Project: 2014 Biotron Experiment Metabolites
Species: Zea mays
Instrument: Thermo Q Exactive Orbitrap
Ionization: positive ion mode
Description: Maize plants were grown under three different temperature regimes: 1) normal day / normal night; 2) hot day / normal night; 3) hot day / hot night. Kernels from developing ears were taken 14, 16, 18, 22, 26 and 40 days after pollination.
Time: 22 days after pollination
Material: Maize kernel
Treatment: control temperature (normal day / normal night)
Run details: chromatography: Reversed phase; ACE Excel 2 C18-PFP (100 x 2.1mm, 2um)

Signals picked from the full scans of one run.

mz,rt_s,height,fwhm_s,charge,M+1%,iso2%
142.0703,535,4.4e5,4,-,-,-
102.0621,535,2.7e5,2,-,-,-
180.1597,535,1.5e5,4,-,-,-
91.0252,535,1.0e5,9,-,-,-
89.0605,535,1.0e5,5,-,-,-
107.0708,535,3.1e5,5,-,-,-
142.1228,535,9.2e4,6,-,-,-
112.5200,535,9.0e4,3,-,-,-
208.1909,536,1.5e5,4,-,-,-
160.5680,536,1.0e5,11,-,-,-
82.0198,536,8.6e4,4,-,-,-
91.5051,536,8.1e4,14,-,-,-
460.2210,536,1.2e5,4,1,35,-
102.0622,537,2.9e5,1,-,-,-
438.2385,537,8.3e4,4,-,-,-
252.1567,537,9.8e4,4,-,-,-
140.0547,537,1.6e5,16,-,-,-
89.5044,537,8.6e4,10,-,-,-
244.0579,538,1.3e5,4,-,-,-
82.0229,538,4.3e5,15,-,-,-
83.5176,538,1.4e5,5,-,-,-
102.0562,538,1.3e5,6,-,-,-
222.0761,538,1.2e5,4,-,-,-
119.0257,538,1.0e5,166,-,-,-
70.0132,539,3.5e5,2,-,-,-
102.0496,539,8.0e4,4,-,-,-
102.0617,539,2.9e5,7,-,-,-
102.0457,539,2.7e5,5,-,-,-
202.1438,539,7.7e4,3,-,-,-
112.5201,539,8.9e4,4,-,-,-
82.0198,540,1.0e5,4,-,-,-
91.0282,540,6.3e5,19,-,-,-
70.0132,540,3.3e5,2,-,-,-
89.5072,541,1.3e6,11,-,-,-
109.0424,541,1.1e5,76,-,-,-
112.5201,542,1.0e5,6,-,-,-
81.5183,543,5.1e5,3,-,-,-
217.1073,543,3.0e5,5,1,14,-
169.0573,543,1.6e5,4,2,21,-
253.1775,543,1.6e5,4,-,-,-
111.5413,545,6.9e5,325,-,-,-
113.0362,545,1.8e5,20,-,-,-
206.1151,545,4.2e5,4,1,9,-
82.0228,545,3.8e5,2,-,-,-
184.1333,545,2.1e5,5,-,-,-
89.5072,546,1.2e6,5,-,-,-
331.2095,546,1.3e5,7,1,28,-
82.0197,546,9.2e4,4,-,-,-
129.1278,547,1.9e5,8,-,-,-
210.0785,547,1.2e5,4,2,23,-
109.5223,547,5.5e5,173,-,-,-
321.1314,547,2.7e5,4,1,16,-
299.1490,547,1.2e5,4,-,-,-
221.6091,547,7.9e4,6,2,27,-
83.5176,548,1.5e5,7,-,-,-
82.0229,548,4.0e5,7,-,-,-
217.9986,548,1.1e5,169,-,-,-
91.0252,548,9.8e4,5,-,-,-
112.5201,548,7.9e4,2,-,-,-
89.5072,549,1.1e6,2,-,-,-
91.0252,549,1.0e5,3,-,-,-
113.0363,550,1.6e5,14,-,-,-
83.5176,551,1.6e5,4,-,-,-
82.0197,551,8.5e4,3,-,-,-
89.5072,552,1.1e6,2,-,-,-
109.0230,552,9.3e5,299,-,-,-
208.0394,552,9.2e5,302,-,-,-
70.0132,552,3.5e5,2,-,-,-
174.9991,552,1.4e5,122,-,-,-
73.5324,552,1.3e5,3,-,-,-
163.0459,552,2.5e5,205,-,-,-
145.1225,552,1.0e5,8,-,-,-
99.0145,553,1.5e5,18,-,-,-
91.5051,554,8.1e4,15,-,-,-
73.5324,554,1.2e5,2,-,-,-
112.5201,554,8.3e4,6,-,-,-
89.5072,554,1.3e6,6,-,-,-
82.0228,554,4.0e5,2,-,-,-
90.0089,554,9.5e4,3,-,-,-
70.0132,555,3.1e5,3,-,-,-
91.0251,555,9.2e4,1,-,-,-
91.0282,556,6.2e5,5,-,-,-
165.0418,556,1.8e5,212,-,-,-
88.5097,556,8.7e4,20,-,-,-
94.5462,556,2.8e5,43,-,-,-
102.0234,556,2.5e5,5,-,-,-
296.9710,556,9.9e4,168,-,-,-
102.0616,556,3.0e5,7,-,-,-
225.0757,557,2.9e5,4,1,15,-
207.0654,557,1.0e5,4,-,-,-
102.0095,557,8.7e4,3,-,-,-
263.1255,557,8.5e4,4,-,-,-
99.0560,558,7.2e5,5,-,-,-
91.0250,558,1.2e5,2,-,-,-
103.5323,558,1.2e5,8,-,-,-
123.5507,558,1.0e5,33,-,-,-
177.1275,558,9.9e4,5,-,-,-
112.5201,558,8.8e4,4,-,-,-
82.0198,558,8.6e4,6,-,-,-
70.0132,559,3.1e5,3,-,-,-
269.1357,559,2.4e5,12,-,-,-
102.0562,559,1.2e5,6,-,-,-
126.0057,559,8.6e4,45,-,-,-
127.1120,559,9.3e4,10,-,-,-
114.0174,560,9.1e4,140,-,-,-
175.5731,560,2.7e5,4,2,20,-
155.0598,560,6.4e5,4,2,13,-
199.1305,560,1.4e5,5,-,-,-
83.5175,561,1.5e5,2,-,-,-
102.0123,561,1.3e5,15,-,-,-
89.5072,561,1.2e6,4,-,-,-
82.0229,561,4.0e5,13,-,-,-
208.1310,562,3.3e5,12,-,-,-
112.5199,562,8.4e4,3,-,-,-
83.5175,562,1.2e5,2,-,-,-
82.0198,562,1.0e5,10,-,-,-
102.0063,563,2.4e5,4,-,-,-
70.0132,563,3.5e5,2,-,-,-
102.0558,563,1.2e5,3,-,-,-
89.5072,564,1.1e6,2,-,-,-
99.0559,564,7.1e5,26,-,-,-
186.1489,564,2.2e5,12,-,-,-
102.0232,565,2.6e5,5,-,-,-
146.4996,565,9.6e4,39,-,-,-
102.0616,565,3.1e5,15,-,-,-
83.5176,565,1.5e5,3,-,-,-
279.1565,565,8.7e4,23,-,-,-
89.5072,565,1.1e6,5,-,-,-
109.0424,566,1.4e5,26,-,-,-
90.0089,567,9.7e4,5,-,-,-
73.5324,567,1.4e5,13,-,-,-
183.0784,568,1.1e5,4,-,-,-
91.0281,568,5.2e5,3,-,-,-
102.0458,569,2.8e5,20,-,-,-
102.0080,569,2.6e5,3,-,-,-
220.9348,569,1.8e5,242,-,-,-
250.1416,570,1.3e5,5,-,-,-
102.0073,570,3.1e5,11,-,-,-
102.0233,570,2.8e5,6,-,-,-
191.1277,570,1.8e5,9,1,16,-
89.5072,570,1.1e6,5,-,-,-
213.1099,570,6.5e5,9,-,-,-
70.0132,570,3.0e5,8,-,-,-
73.5324,570,1.3e5,11,-,-,-
101.0608,571,1.1e5,9,-,-,-
251.1617,571,1.0e6,4,1,13,-
211.1693,571,2.5e5,4,1,14,-
185.0235,572,3.8e5,275,-,-,-
103.0343,572,8.8e4,3,-,-,-
82.0229,572,3.8e5,3,-,-,-
175.0938,572,8.2e4,3,-,-,-
123.5465,572,9.6e4,2,-,-,-
103.5324,573,1.0e5,13,-,-,-
82.0229,573,3.8e5,2,-,-,-
88.5097,573,9.0e4,31,-,-,-
91.0282,574,5.1e5,16,-,-,-
112.5201,574,8.7e4,9,-,-,-
123.5506,574,9.7e4,4,-,-,-
389.2510,575,9.0e4,6,-,-,-
216.1597,575,1.5e5,4,-,-,-
70.0132,575,3.1e5,2,-,-,-
202.1804,575,9.8e4,4,-,-,-
224.1624,575,8.1e4,4,-,-,-
364.1635,576,8.9e4,3,-,-,-
89.5045,576,8.5e4,3,-,-,-
367.1729,576,6.1e5,4,1,19,-
135.1171,576,3.3e5,4,1,10,-
102.0064,576,2.4e5,3,-,-,-
429.1431,576,1.2e5,4,1,23,-
102.0559,576,1.1e5,7,-,-,-
389.1546,576,7.9e4,3,-,-,-
362.2168,577,6.9e5,4,1,18,-
83.5176,577,1.3e5,6,-,-,-
177.1275,577,9.8e4,4,-,-,-
82.0228,577,3.5e5,3,-,-,-
198.1489,577,1.1e5,5,-,-,-
70.0132,580,3.0e5,2,-,-,-
102.0067,580,2.9e5,3,-,-,-
89.5042,580,7.9e4,2,-,-,-
147.0623,581,1.7e5,4,-,-,-
83.5176,581,1.5e5,5,-,-,-
73.5324,581,1.2e5,2,-,-,-
242.1307,581,9.7e4,6,-,-,-
103.0322,582,4.7e5,277,-,-,-
89.5072,583,1.1e6,9,-,-,-
73.5323,583,1.1e5,1,-,-,-
70.0132,583,2.9e5,5,-,-,-
180.0445,583,1.2e5,194,-,-,-
102.5332,584,8.4e5,243,-,-,-
82.0199,584,9.4e4,5,-,-,-
204.0869,585,1.2e5,28,-,-,-
91.0282,586,4.7e5,2,-,-,-
82.0229,586,4.2e5,14,-,-,-
102.0233,586,2.7e5,12,-,-,-
83.5176,586,1.3e5,2,-,-,-
102.0561,586,1.0e5,10,-,-,-
112.5202,586,1.0e5,6,-,-,-
91.5052,586,8.0e4,31,-,-,-
99.0145,587,1.2e5,8,-,-,-
265.1886,587,8.6e4,4,-,-,-
